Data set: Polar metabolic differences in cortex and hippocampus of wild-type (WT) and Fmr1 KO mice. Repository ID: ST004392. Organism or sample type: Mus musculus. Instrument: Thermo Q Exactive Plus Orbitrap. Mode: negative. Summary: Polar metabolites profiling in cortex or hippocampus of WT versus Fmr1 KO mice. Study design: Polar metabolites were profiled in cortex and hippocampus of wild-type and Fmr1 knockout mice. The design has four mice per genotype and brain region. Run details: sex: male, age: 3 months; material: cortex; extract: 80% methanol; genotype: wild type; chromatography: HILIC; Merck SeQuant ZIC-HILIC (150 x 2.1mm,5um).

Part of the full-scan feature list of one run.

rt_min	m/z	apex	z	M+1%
11.63	376.100	5.4e4	1	11
11.65	338.049	1.0e5	-	-
11.65	130.040	1.0e5	-	-
11.65	144.110	4.1e4	-	-
11.66	458.949	7.0e4	-	-
11.68	360.971	3.3e5	-	-
11.68	922.691	5.1e4	-	-
11.68	444.070	4.0e4	1	14
11.70	168.990	2.4e5	-	-
11.70	272.089	7.8e4	-	-
11.70	678.986	6.4e4	1	27
11.71	259.022	2.3e5	-	-
11.71	382.953	3.9e4	-	-
11.73	885.586	8.3e4	-	-
11.73	416.966	7.4e4	-	-
11.73	480.931	5.3e4	-	-
11.73	436.967	4.7e4	-	-
11.73	398.956	3.6e4	-	-
11.75	464.098	1.7e5	1	22
11.75	131.034	1.3e5	-	-
11.75	418.955	1.1e5	-	-
11.75	340.993	9.3e4	1	7
11.75	191.028	5.6e4	-	-
11.75	376.945	4.1e4	-	-
11.75	660.975	3.9e4	1	15
11.75	241.012	8.9e4	-	-
11.75	478.922	3.6e4	-	-
11.77	404.131	3.6e5	1	20
11.77	307.080	1.5e5	-	-
11.77	176.935	8.1e4	-	-
11.77	201.561	4.1e4	-	-
11.78	440.937	3.8e4	-	-
11.80	236.902	6.4e4	-	-
11.80	342.960	9.4e4	1	6
11.82	159.985	9.6e4	-	-
11.82	223.001	5.4e4	-	-
11.85	390.116	1.6e5	1	18
11.85	159.113	1.3e5	-	-
11.85	74.992	8.5e4	-	-
11.87	145.051	2.1e5	-	-
11.87	91.029	1.7e5	-	-
11.87	131.035	1.4e5	-	-
11.87	157.051	1.2e5	-	-
11.87	122.035	1.2e5	-	-
11.87	136.051	1.2e5	-	-
11.87	134.035	1.1e5	-	-
11.87	105.045	1.1e5	-	-
11.87	133.051	1.0e5	-	-
11.87	147.067	8.7e4	-	-
11.87	186.078	8.7e4	-	-
11.87	107.024	8.2e4	-	-
11.87	162.066	7.4e4	-	-
11.87	150.066	7.1e4	-	-
11.87	110.035	5.7e4	-	-
11.87	135.055	4.7e4	-	-
11.87	173.046	4.6e4	-	-
11.87	133.040	4.6e4	-	-
11.87	146.071	4.5e4	-	-
11.87	202.073	4.4e4	-	-
11.87	177.077	4.2e4	-	-
11.87	119.024	4.1e4	-	-
11.87	201.077	4.1e4	-	-
11.90	304.061	1.5e5	-	-
11.92	194.946	9.9e4	-	-
11.97	254.991	1.8e5	1	7
11.99	126.055	5.0e4	-	-
11.99	402.995	4.0e4	-	-
12.02	118.040	8.8e4	-	-
12.02	132.867	7.0e4	-	-
12.02	120.995	5.2e4	-	-
12.02	641.931	4.5e4	1	33
12.02	565.934	4.1e4	-	-
12.02	532.969	3.6e4	2	34
12.02	543.951	3.9e5	1	28
12.02	543.969	6.0e4	-	-
12.04	522.987	2.4e5	1	29
12.04	271.473	8.4e4	2	30
12.07	248.023	1.5e5	-	-
12.07	254.913	8.0e4	-	-
12.07	238.011	6.0e4	1	20
12.07	601.010	4.1e4	1	21
12.07	239.003	3.6e4	-	-
12.09	112.050	3.2e5	-	-
12.09	204.033	1.3e5	-	-
12.09	93.016	3.8e4	-	-
12.14	174.946	2.6e5	-	-
12.14	234.913	1.4e5	-	-
12.16	176.941	3.9e4	-	-
12.19	294.029	5.6e4	-	-
12.19	198.917	3.7e4	-	-
12.21	386.034	1.1e5	-	-
12.21	152.926	4.3e4	-	-
12.24	252.924	9.4e4	-	-
12.24	74.992	8.2e4	-	-
12.24	312.891	6.8e4	-	-
12.24	175.043	5.9e4	-	-
12.24	114.018	4.0e4	-	-
12.24	192.919	4.0e4	-	-
12.24	224.916	3.8e4	-	-
12.26	485.199	5.6e4	1	27
12.26	196.928	4.9e4	-	-
12.28	134.046	1.4e5	-	-
12.28	323.146	1.1e5	-	-
12.28	216.928	8.7e4	-	-
12.28	137.035	5.1e4	-	-
12.31	148.051	1.8e5	-	-
12.31	121.051	1.5e5	-	-
12.31	131.035	1.4e5	-	-
12.31	122.035	1.4e5	-	-
12.31	118.040	1.2e5	-	-
12.31	92.024	1.1e5	-	-
12.31	147.067	8.0e4	-	-
12.31	186.078	7.2e4	-	-
12.31	149.046	6.6e4	-	-
12.31	136.948	5.5e4	-	-
12.31	125.034	5.5e4	-	-
12.31	144.056	5.2e4	-	-
12.31	138.066	4.6e4	-	-
12.31	177.077	4.5e4	-	-
12.31	202.073	3.9e4	-	-
12.33	171.067	1.3e5	-	-
12.33	130.040	1.0e5	-	-
12.33	175.062	8.3e4	-	-
12.33	107.043	7.3e4	-	-
12.33	242.873	7.0e4	-	-
12.33	81.044	5.9e4	-	-
12.36	201.077	4.6e4	-	-
12.36	134.864	4.3e4	-	-
12.36	135.055	3.6e4	-	-
12.43	90.970	1.7e5	-	-
12.43	189.003	7.5e4	-	-
12.43	127.050	3.6e4	-	-
12.43	304.068	3.6e4	-	-
12.43	160.892	3.6e4	-	-
12.43	234.872	9.5e4	-	-
12.45	286.057	1.0e5	-	-
12.45	239.871	7.8e4	-	-
12.45	236.870	6.1e4	-	-
12.48	162.892	4.2e4	-	-
12.50	110.023	2.8e5	-	-
12.53	145.051	2.8e5	-	-
12.53	131.035	1.7e5	-	-
12.53	157.051	1.5e5	-	-
12.53	107.024	9.1e4	-	-
12.53	187.062	8.6e4	-	-
12.53	93.008	7.7e4	-	-
12.53	160.051	7.0e4	-	-
12.53	133.040	6.1e4	-	-
12.53	146.035	5.6e4	-	-
12.53	119.024	5.6e4	-	-
12.53	173.046	5.1e4	-	-
12.53	198.078	4.8e4	-	-
12.53	99.019	4.4e4	-	-
12.53	190.073	4.0e4	-	-
12.53	184.062	3.8e4	-	-
12.53	230.151	1.2e5	-	-
12.55	216.135	3.7e4	-	-
12.58	533.174	7.2e4	-	-
12.60	143.107	2.6e5	-	-
12.62	216.051	1.8e5	-	-
12.62	172.061	8.5e4	-	-
12.62	196.061	7.9e4	-	-
12.62	358.019	5.7e4	-	-
12.62	203.088	5.2e4	-	-
12.63	447.942	3.6e4	-	-
12.65	265.057	1.7e5	-	-
12.65	146.045	1.4e5	-	-
12.65	185.090	9.1e4	-	-
12.65	284.041	1.5e5	1	14
12.65	440.022	9.3e4	-	-
12.65	364.026	7.7e4	-	-
12.65	244.166	5.2e4	1	13
12.67	131.034	1.1e5	-	-
12.67	304.056	9.2e4	1	12
12.67	159.527	6.9e4	-	-
12.68	663.115	3.7e4	1	32
12.70	462.004	8.9e4	-	-
12.74	143.107	2.7e5	-	-
12.74	132.029	1.1e5	-	-
12.74	209.009	9.9e4	-	-
12.74	131.035	7.4e4	-	-
12.74	287.039	5.2e4	-	-
12.75	319.064	2.0e5	-	-
12.77	112.050	4.1e5	-	-
12.77	313.186	1.7e5	1	16
12.84	124.006	2.6e5	-	-
12.84	162.959	5.7e4	-	-
12.91	112.050	3.8e5	-	-
12.91	166.053	2.9e5	1	8
12.94	143.107	2.4e5	-	-
12.94	153.066	4.6e4	-	-
12.96	328.059	6.3e4	-	-
12.96	224.915	4.1e4	-	-
12.99	90.970	1.9e5	-	-
12.99	186.078	7.9e4	-	-
12.99	136.948	5.4e4	-	-
13.01	109.039	3.5e5	-	-
13.01	132.056	2.9e5	-	-
13.01	83.024	2.3e5	-	-
13.01	145.051	2.2e5	-	-
13.01	148.051	1.9e5	-	-
13.01	122.035	1.7e5	-	-
13.01	134.035	1.6e5	-	-
13.01	131.035	1.6e5	-	-
13.01	91.029	1.5e5	-	-
13.01	133.051	1.3e5	-	-
13.01	136.051	1.3e5	-	-
13.01	157.051	1.2e5	-	-
13.01	175.062	1.1e5	-	-
13.01	105.045	1.0e5	-	-
13.01	150.066	9.9e4	-	-
13.01	147.067	8.1e4	-	-
13.01	107.024	8.0e4	-	-
13.01	160.051	7.1e4	-	-
13.01	187.062	7.0e4	-	-
13.01	95.024	6.9e4	-	-
13.01	124.050	6.6e4	-	-
13.01	110.035	6.4e4	-	-
13.01	149.046	5.9e4	-	-
13.01	202.073	5.7e4	-	-
13.01	164.046	5.3e4	-	-
13.01	146.071	5.2e4	-	-
13.01	177.077	5.0e4	-	-
13.01	137.035	4.8e4	-	-
13.01	214.073	4.7e4	-	-
13.01	135.055	4.5e4	-	-
13.01	108.055	4.4e4	-	-
13.01	133.040	4.4e4	-	-
13.01	198.078	4.3e4	-	-
13.01	152.046	4.1e4	-	-
13.01	193.072	3.7e4	-	-
13.03	74.992	8.9e4	-	-
13.11	120.056	1.3e5	-	-
13.11	118.040	1.3e5	-	-
13.11	162.066	8.0e4	-	-
13.11	189.077	7.8e4	-	-
13.11	144.056	6.6e4	-	-
13.11	146.035	6.5e4	-	-
13.11	201.077	4.1e4	-	-
13.11	228.089	3.9e4	-	-
13.13	88.039	3.0e5	-	-
13.16	213.084	5.2e4	-	-
13.18	156.077	1.3e5	-	-
13.18	145.061	6.3e4	-	-
13.20	121.028	3.0e5	-	-
13.20	154.061	8.3e4	-	-
13.21	347.216	5.0e4	-	-
13.23	96.976	1.0e5	-	-
13.23	271.081	5.8e4	-	-
13.23	211.060	4.2e4	-	-
13.23	293.063	1.8e5	-	-
13.25	124.006	2.6e5	-	-
13.25	369.198	2.5e5	1	14
13.25	178.059	2.2e5	-	-
13.25	174.101	7.4e4	-	-
13.25	229.062	5.3e4	-	-
13.28	195.086	3.4e5	1	7
13.30	315.045	5.3e4	-	-
13.30	391.180	4.8e4	-	-
13.30	301.051	4.2e4	-	-
13.30	149.046	4.1e4	-	-
13.30	253.077	3.7e4	-	-
13.32	112.050	3.9e5	-	-
13.32	115.075	3.0e5	-	-
13.32	175.024	2.3e5	-	-
13.32	130.086	2.2e5	-	-
13.32	145.051	1.4e5	-	-
13.32	235.079	1.0e5	-	-
13.32	131.035	8.7e4	-	-
13.32	258.157	6.4e4	-	-
13.32	133.051	5.9e4	-	-
13.32	186.078	4.8e4	-	-
13.32	449.105	4.2e4	-	-
13.32	189.077	4.1e4	-	-
13.32	187.062	3.8e4	-	-
13.32	162.066	3.6e4	-	-
13.37	107.024	6.2e4	-	-
13.37	147.067	5.4e4	-	-
13.37	107.043	4.6e4	-	-
13.40	94.992	1.2e5	-	-
13.42	90.970	1.7e5	-	-
13.49	124.006	2.4e5	-	-
13.49	129.091	2.1e5	-	-
13.54	112.050	3.4e5	-	-
13.54	131.035	9.7e4	-	-
13.54	119.024	4.7e4	-	-
13.54	202.073	4.5e4	-	-
13.54	177.077	4.2e4	-	-
13.54	172.062	4.1e4	-	-
13.54	146.035	3.9e4	-	-
13.54	133.040	3.8e4	-	-
13.57	88.039	3.0e5	-	-
13.57	90.970	1.7e5	-	-
13.59	166.053	3.2e5	-	-
13.59	143.107	2.5e5	-	-
13.59	130.086	2.0e5	-	-
13.59	173.117	4.2e4	-	-
13.62	124.050	4.7e4	-	-
13.66	411.090	3.6e4	-	-
13.69	118.950	6.0e4	-	-
13.71	166.053	3.1e5	-	-
13.71	131.035	6.0e4	-	-
13.74	187.119	6.4e4	-	-
13.74	144.056	4.1e4	-	-
13.76	313.931	4.7e4	-	-
13.83	196.928	5.0e4	-	-
13.86	130.086	1.6e5	-	-
13.86	172.062	5.3e4	-	-
13.86	233.924	4.1e4	-	-
13.86	160.051	4.0e4	-	-
13.86	152.926	4.0e4	-	-
13.86	119.024	3.7e4	-	-
13.86	202.073	3.6e4	-	-
13.91	162.960	9.3e4	-	-
13.93	143.107	2.4e5	-	-
13.96	78.958	3.8e5	-	-
13.98	94.992	1.5e5	-	-
14.00	639.207	4.0e4	-	-
14.05	639.470	3.7e4	-	-
14.08	96.968	4.1e5	-	-
14.08	148.051	1.2e5	-	-
14.08	131.035	1.1e5	-	-
14.08	92.024	9.0e4	-	-
14.08	93.008	4.5e4	-	-
14.10	114.932	1.0e5	-	-
14.10	111.008	7.9e4	-	-
14.10	607.247	4.0e4	-	-
14.10	286.912	3.7e4	-	-
14.13	94.992	1.5e5	-	-
14.13	674.884	3.8e4	-	-
14.15	166.053	3.3e5	-	-
14.15	131.035	1.1e5	-	-
14.15	254.982	5.3e4	-	-
14.15	639.207	4.9e4	-	-
14.18	224.915	6.5e4	-	-
14.20	130.086	1.9e5	-	-
14.20	674.941	4.0e4	-	-
14.22	78.958	3.7e5	-	-
14.25	112.050	3.5e5	-	-
14.25	136.051	1.8e5	-	-
14.25	81.044	8.1e4	-	-
14.25	110.035	7.9e4	-	-
14.25	95.024	7.5e4	-	-
14.25	177.077	6.9e4	-	-
14.25	150.030	4.4e4	-	-
14.25	139.050	4.4e4	-	-
14.25	138.066	4.0e4	-	-
14.25	113.034	3.7e4	-	-
14.27	109.039	3.7e5	-	-
14.27	166.053	3.4e5	-	-
14.27	132.056	3.2e5	-	-
14.27	145.051	3.0e5	-	-
14.27	83.024	2.6e5	-	-
14.27	131.035	2.0e5	-	-
14.27	91.029	1.8e5	-	-
14.27	134.035	1.6e5	-	-
14.27	121.051	1.6e5	-	-
14.27	120.056	1.6e5	-	-
14.27	118.040	1.5e5	-	-
14.27	130.040	1.5e5	-	-
14.27	157.051	1.5e5	-	-
14.27	171.067	1.4e5	-	-
14.27	133.051	1.3e5	-	-
14.27	108.019	1.2e5	-	-
14.27	107.024	1.1e5	-	-
14.27	175.062	1.1e5	-	-
14.27	162.066	1.0e5	-	-
14.27	186.078	9.3e4	-	-
14.27	208.934	9.2e4	-	-
14.27	124.050	8.5e4	-	-
14.27	173.046	7.8e4	-	-
14.27	187.062	7.7e4	-	-
14.27	146.035	7.6e4	-	-
14.27	146.071	6.6e4	-	-
14.27	202.073	6.4e4	-	-
14.27	119.024	6.4e4	-	-
14.27	198.078	6.2e4	-	-
14.27	164.046	5.2e4	-	-
14.27	214.073	4.9e4	-	-
14.27	116.024	4.6e4	-	-
14.27	174.066	4.5e4	-	-
14.27	99.019	4.5e4	-	-
14.27	228.089	4.2e4	-	-
14.35	78.958	3.2e5	-	-
14.35	143.107	2.7e5	-	-
14.39	292.892	5.9e4	-	-
14.39	235.953	4.2e4	-	-
14.44	131.035	7.0e4	-	-
14.47	112.050	3.7e5	-	-
14.47	116.927	2.4e5	-	-
14.52	109.039	3.8e5	-	-
14.52	150.066	1.2e5	-	-
14.52	107.024	9.6e4	-	-
14.52	95.024	7.7e4	-	-
14.52	97.039	4.6e4	-	-
14.52	135.055	4.4e4	-	-
14.52	138.066	4.2e4	-	-
14.52	188.057	3.9e4	-	-
14.54	145.051	2.9e5	-	-
14.54	131.035	2.3e5	-	-
